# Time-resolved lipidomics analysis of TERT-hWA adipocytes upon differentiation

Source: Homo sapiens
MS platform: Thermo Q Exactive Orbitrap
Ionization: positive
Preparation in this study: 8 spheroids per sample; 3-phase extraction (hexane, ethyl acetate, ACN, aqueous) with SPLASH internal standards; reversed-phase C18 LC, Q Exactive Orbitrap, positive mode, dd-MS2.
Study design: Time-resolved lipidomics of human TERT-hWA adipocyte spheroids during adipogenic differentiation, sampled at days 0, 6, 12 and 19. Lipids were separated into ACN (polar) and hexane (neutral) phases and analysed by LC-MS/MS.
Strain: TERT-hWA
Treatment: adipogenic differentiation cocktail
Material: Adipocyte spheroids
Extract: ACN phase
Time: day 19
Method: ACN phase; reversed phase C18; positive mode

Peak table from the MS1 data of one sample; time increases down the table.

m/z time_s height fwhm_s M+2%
408.260 483 2.5e4 21 -
294.192 488 3.0e4 64 -
311.185 488 2.3e4 16 -
804.555 491 1.7e5 21 -
760.514 491 6.5e4 38 -
327.382 491 3.2e4 45 -
544.458 493 1.9e5 19 -
756.480 493 1.6e5 16 -
778.461 493 1.1e5 13 -
537.356 493 1.0e5 21 -
800.443 493 4.6e4 11 -
558.858 496 8.8e4 291 -
462.147 496 5.4e4 219 -
393.339 496 5.2e4 21 -
784.514 496 4.8e4 11 -
868.431 496 3.3e4 11 -
332.243 496 3.2e4 40 -
686.183 499 1.5e5 13 54
475.379 499 4.9e4 32 -
483.291 499 3.7e4 11 -
467.317 501 1.9e5 22 -
497.361 501 4.6e4 27 -
445.335 501 4.4e4 16 -
470.813 501 3.3e4 21 -
371.101 501 3.3e4 16 -
385.154 501 2.8e4 51 -
309.131 501 2.7e4 40 -
654.248 504 1.6e5 16 35
582.863 504 3.1e4 21 -
264.929 507 5.9e4 315 -
514.876 507 4.2e4 294 -
406.244 507 3.4e4 136 -
337.235 507 3.4e4 96 -
317.136 507 2.6e4 24 -
830.577 509 1.1e5 13 -
311.929 509 8.1e4 307 -
326.269 509 2.8e4 24 -
307.304 509 2.4e4 13 -
576.466 512 1.3e5 13 -
560.424 512 3.8e4 53 -
546.344 512 3.6e4 88 -
700.489 512 3.3e4 16 -
400.233 512 3.3e4 96 -
754.529 515 1.4e5 27 -
724.507 515 1.0e5 16 -
888.497 515 6.4e4 19 -
569.385 515 5.8e4 11 -
679.449 515 5.2e4 16 -
696.476 515 5.0e4 13 -
810.480 515 3.7e4 16 -
286.274 515 3.4e4 141 -
330.264 515 2.8e4 16 -
730.592 518 7.6e4 13 -
431.918 518 6.3e4 286 -
446.888 518 5.8e4 312 -
325.163 518 3.7e4 125 -
265.143 518 2.9e4 27 -
330.228 520 3.1e4 51 -
537.167 520 3.0e4 40 -
732.456 523 1.9e5 11 -
794.492 523 9.7e4 24 -
807.574 523 6.7e4 37 -
768.495 523 6.5e4 19 -
359.254 523 5.3e4 425 -
703.567 523 5.2e4 21 -
380.280 523 4.6e4 72 -
290.160 523 4.5e4 83 -
299.258 523 4.2e4 229 -
302.233 523 3.9e4 246 -
348.239 523 3.8e4 230 -
723.542 523 3.6e4 16 -
336.202 523 3.6e4 219 -
281.165 523 3.3e4 43 -
283.115 523 3.3e4 69 -
854.513 526 1.6e5 13 -
787.619 526 1.5e5 11 -
738.507 526 1.0e5 13 -
874.557 526 1.0e5 21 -
922.501 526 1.0e5 13 -
739.511 526 8.4e4 11 -
633.507 526 8.2e4 11 -
990.487 526 7.2e4 11 -
800.443 526 7.0e4 11 -
777.538 526 6.3e4 13 -
390.249 526 4.9e4 262 -
376.233 526 4.9e4 246 -
306.191 526 4.7e4 208 -
404.410 526 4.3e4 21 -
320.243 526 3.6e4 32 -
292.212 526 3.5e4 51 -
316.285 526 3.3e4 27 -
280.212 526 3.2e4 48 -
392.265 526 3.1e4 85 -
778.537 528 5.2e4 64 -
336.238 528 5.0e4 270 -
339.289 528 3.2e4 19 -
344.207 528 3.1e4 93 -
259.152 528 2.9e4 35 -
904.592 531 6.1e4 11 -
792.576 534 1.2e5 21 -
878.576 534 9.2e4 13 -
268.155 534 4.8e4 318 -
526.532 534 4.4e4 11 -
310.913 534 4.1e4 334 -
344.035 534 3.4e4 24 -
332.244 534 2.8e4 29 -
775.548 536 3.8e4 11 -
385.184 536 3.7e4 152 -
503.456 536 3.1e4 11 -
271.227 536 3.0e4 62 -
481.474 539 6.8e4 27 -
341.158 539 4.6e4 275 -
278.269 539 4.0e4 149 -
803.543 542 3.8e4 88 -
280.838 542 3.4e4 29 -
402.825 542 3.1e4 32 -
536.803 542 2.9e4 29 -
863.566 544 3.5e4 11 -
294.264 544 3.0e4 27 -
949.501 547 9.5e4 11 -
499.290 547 5.5e4 13 -
399.178 547 4.1e4 230 -
375.067 547 4.0e4 417 -
319.224 547 3.3e4 24 -
298.347 547 2.7e4 19 -
480.158 547 2.7e4 21 -
329.157 549 5.7e4 213 -
381.341 549 3.3e4 27 -
924.271 552 1.9e5 11 -
925.272 552 1.8e5 11 -
384.208 552 6.4e4 286 -
251.127 552 4.3e4 259 -
886.770 552 3.2e4 27 -
904.592 555 1.5e5 13 -
363.930 555 6.4e4 350 -
651.867 555 5.5e4 235 -
691.485 555 3.8e4 11 -
629.373 555 3.8e4 11 -
692.523 555 3.7e4 11 -
408.919 555 3.3e4 53 -
702.864 557 1.7e5 248 -
745.558 557 6.9e4 27 -
688.525 557 6.2e4 69 -
267.121 557 5.5e4 310 -
350.987 557 4.8e4 216 -
331.223 557 4.6e4 235 -
348.991 557 4.4e4 192 -
709.826 557 4.0e4 53 -
281.136 557 3.8e4 32 -
762.821 557 3.6e4 48 -
400.828 557 3.5e4 51 -
360.851 557 3.5e4 51 -
752.791 557 3.2e4 48 -
906.827 560 5.0e4 56 -
818.782 560 4.0e4 48 -
504.500 560 3.7e4 13 -
974.815 560 3.3e4 32 -
766.561 563 8.5e4 13 -
533.419 563 5.9e4 13 -
719.571 563 4.6e4 13 -
554.479 565 1.6e5 13 -
646.482 565 1.2e5 19 -
672.497 565 9.5e4 43 -
271.116 565 6.1e4 270 -
719.855 565 4.2e4 35 -
252.997 565 4.1e4 104 -
265.143 565 2.7e4 37 -
271.153 565 2.6e4 37 -
832.586 568 1.6e5 21 -
784.511 568 1.5e5 19 -
572.489 568 1.2e5 16 -
780.520 568 1.1e5 11 -
565.388 568 8.5e4 11 -
760.202 568 8.2e4 13 -
806.493 568 7.6e4 19 -
714.544 568 6.5e4 32 -
647.424 568 6.4e4 11 -
828.474 568 4.5e4 13 -
698.792 568 3.8e4 53 -
385.154 568 3.4e4 61 -
295.116 568 3.3e4 59 -
297.131 568 3.2e4 64 -
383.222 571 1.9e5 11 -
592.458 571 1.7e5 11 -
757.445 571 1.5e5 11 -
309.204 571 5.5e4 211 -
327.142 571 5.4e4 216 -
666.604 571 4.9e4 21 -
299.147 571 4.8e4 246 -
812.545 571 4.8e4 13 -
391.108 571 4.4e4 139 -
400.903 571 3.7e4 53 -
388.255 571 3.7e4 224 -
327.178 571 3.5e4 195 -
283.176 571 2.8e4 21 -
838.839 573 8.5e4 61 -
311.147 573 6.1e4 304 -
293.173 573 4.5e4 240 -
339.142 573 4.2e4 168 -
373.070 573 3.6e4 56 -
834.766 573 3.0e4 21 -
470.813 573 3.0e4 27 -
319.285 573 3.0e4 21 -
583.880 576 7.0e4 254 -
690.543 576 7.0e4 24 -
573.851 576 6.0e4 307 -
852.560 576 5.8e4 11 -
313.162 576 5.6e4 272 -
640.588 576 4.5e4 21 -
776.807 576 3.7e4 51 -
777.813 576 3.7e4 48 -
964.786 576 3.6e4 51 -
766.779 576 3.6e4 29 -
340.931 576 3.3e4 179 -
259.153 576 3.1e4 21 -
326.269 576 3.1e4 53 -
692.836 579 1.7e5 246 -
760.823 579 1.1e5 243 -
515.892 579 9.3e4 299 -
828.811 579 8.0e4 61 -
261.110 579 5.5e4 323 -
468.891 579 3.5e4 43 -
349.060 581 4.5e4 205 -
295.152 581 4.0e4 133 -
369.189 581 4.0e4 157 -
359.241 581 3.5e4 51 -
337.235 581 3.5e4 56 -
428.839 581 3.1e4 51 -
283.191 584 3.3e4 203 -
258.170 587 4.0e4 305 -
316.176 587 4.0e4 120 -
283.226 587 3.5e4 80 -
714.507 589 1.2e5 13 -
916.525 589 6.4e4 16 -
251.164 589 5.0e4 237 -
615.488 589 4.4e4 155 -
541.451 589 3.9e4 141 -
746.593 592 1.8e5 13 -
830.566 592 1.5e5 24 -
838.494 592 1.4e5 24 -
834.600 592 1.4e5 24 -
874.485 592 1.2e5 22 -
759.088 592 1.1e5 19 -
742.029 592 9.8e4 16 -
293.196 592 5.5e4 109 -
825.566 592 4.2e4 13 -
793.544 595 1.7e5 19 -
852.502 595 1.4e5 16 -
776.604 595 1.4e5 19 -
1026.484 595 1.3e5 19 -
823.025 595 1.2e5 16 -
896.604 595 1.0e5 21 -
780.045 595 1.0e5 16 -
1123.355 595 8.2e4 11 -
856.517 595 7.6e4 13 -
1154.806 595 6.0e4 13 -
300.181 595 4.4e4 436 -
880.482 598 1.4e5 27 -
783.513 598 9.5e4 13 -
948.468 598 8.4e4 30 -
364.233 598 7.1e4 107 -
729.558 598 7.0e4 13 -
352.233 598 5.7e4 265 -
828.472 600 9.9e4 22 -
792.549 600 9.3e4 16 -
660.497 600 9.1e4 32 -
896.462 600 7.9e4 19 -
796.523 600 7.8e4 41 -
258.206 600 4.5e4 54 -
760.484 603 1.8e5 19 -
729.592 603 1.6e5 22 -
549.488 603 1.2e5 14 -
376.233 603 6.2e4 49 -
517.427 603 5.2e4 16 -
546.343 603 4.4e4 27 -
744.504 606 1.9e5 14 -
734.011 606 1.8e5 11 -
906.605 606 1.5e5 11 -
938.431 606 1.2e5 16 -
792.427 606 1.0e5 14 -
1006.419 606 9.0e4 11 -
860.416 606 7.8e4 14 -
549.470 606 6.5e4 11 -
664.492 606 6.1e4 11 -
1074.409 606 4.9e4 14 -
295.227 606 4.8e4 91 -
286.201 606 4.4e4 19 -
700.571 608 1.3e5 11 -
253.216 608 4.8e4 178 -
348.238 608 3.6e4 16 -
998.289 611 1.5e5 11 -
722.557 611 1.2e5 11 -
299.147 614 5.5e4 44 -
408.311 614 5.3e4 16 -
341.157 614 5.2e4 19 -
480.353 614 4.5e4 22 -
350.217 614 4.4e4 22 -
380.279 614 3.9e4 14 -
610.186 614 3.4e4 19 -
378.900 616 5.7e4 24 -
494.829 616 5.6e4 16 -
252.217 616 5.6e4 35 -
316.212 616 5.6e4 33 -
450.358 616 5.1e4 19 -
394.302 616 4.9e4 14 -
344.866 616 4.9e4 33 -
583.880 616 4.8e4 16 -
478.178 616 4.6e4 35 -
828.810 616 4.6e4 14 -
391.107 616 4.6e4 22 -
286.907 616 4.4e4 11 -
710.593 616 4.3e4 11 -
283.152 616 4.0e4 259 -
327.141 616 3.9e4 19 -
300.253 616 3.7e4 25 -
309.204 619 5.8e4 46 -
480.841 619 4.8e4 25 -
576.499 619 4.3e4 14 -
293.173 619 3.9e4 16 -
295.152 619 3.9e4 22 -
268.154 619 3.8e4 22 -
360.238 619 3.6e4 14 -
682.805 622 5.0e4 14 -
274.881 622 4.1e4 16 -
359.254 622 4.0e4 25 -
399.178 622 3.9e4 16 -
755.075 625 7.6e4 19 -
378.358 625 5.9e4 355 -
799.562 625 5.2e4 16 -
360.311 625 4.4e4 38 -
698.516 627 1.0e5 16 -
778.071 627 9.2e4 11 -
764.559 627 7.5e4 14 -
1105.507 627 5.5e4 11 -
557.445 627 5.5e4 62 -
810.088 630 1.7e5 16 -
1047.548 630 1.7e5 22 -
859.561 630 1.2e5 16 -
895.548 630 1.1e5 19 -
873.568 630 1.0e5 16 -
877.576 630 9.9e4 16 -
775.521 630 9.4e4 16 -
531.441 630 8.7e4 33 -
775.535 630 7.4e4 16 -
727.570 630 6.1e4 16 -
945.563 630 5.6e4 11 -
336.201 630 5.5e4 41 -
265.180 630 5.4e4 44 -
812.608 630 4.9e4 14 -
497.425 630 4.4e4 44 -
842.577 633 1.8e5 22 -
736.606 633 1.6e5 16 -
775.094 633 1.6e5 16 -
1151.895 633 1.4e5 14 -
685.551 633 1.4e5 71 -
753.502 633 1.3e5 27 -
901.544 633 1.2e5 22 -
764.101 633 1.2e5 16 -
490.426 633 1.1e5 16 -
844.080 633 8.6e4 11 -
1115.533 633 8.3e4 19 -
1037.517 633 6.1e4 14 -
912.068 633 6.0e4 16 -
739.228 633 5.6e4 19 -
734.217 633 4.7e4 14 -
513.371 636 1.5e5 14 -
969.530 636 1.2e5 22 -
717.591 636 1.2e5 24 -
492.442 636 1.1e5 16 -
739.548 636 8.1e4 27 -
334.223 636 6.7e4 573 -
562.542 636 5.7e4 14 -
567.321 636 5.5e4 44 -
411.172 636 4.7e4 24 -
385.235 636 4.0e4 30 -
720.554 638 1.7e5 30 -
710.561 638 1.3e5 11 -
553.422 638 6.6e4 33 -
462.147 638 6.3e4 124 -
296.243 638 6.0e4 44 -
317.305 638 5.2e4 38 -
744.494 641 1.9e5 14 -
774.254 641 1.4e5 11 -
812.476 641 7.9e4 11 -
319.224 641 4.6e4 38 -
556.494 644 1.8e5 16 -
603.440 644 1.7e5 11 -
251.127 644 5.0e4 35 -
854.450 646 1.5e5 16 -
393.288 646 9.4e4 108 -
922.439 646 9.0e4 14 -
776.434 646 8.3e4 11 -
572.489 646 6.8e4 11 -
812.541 646 5.5e4 11 -
690.541 646 5.4e4 22 -
327.382 646 4.8e4 32 -
257.136 646 3.7e4 30 -
745.495 649 1.4e5 19 -
792.606 649 1.4e5 14 -
753.423 649 1.3e5 16 -
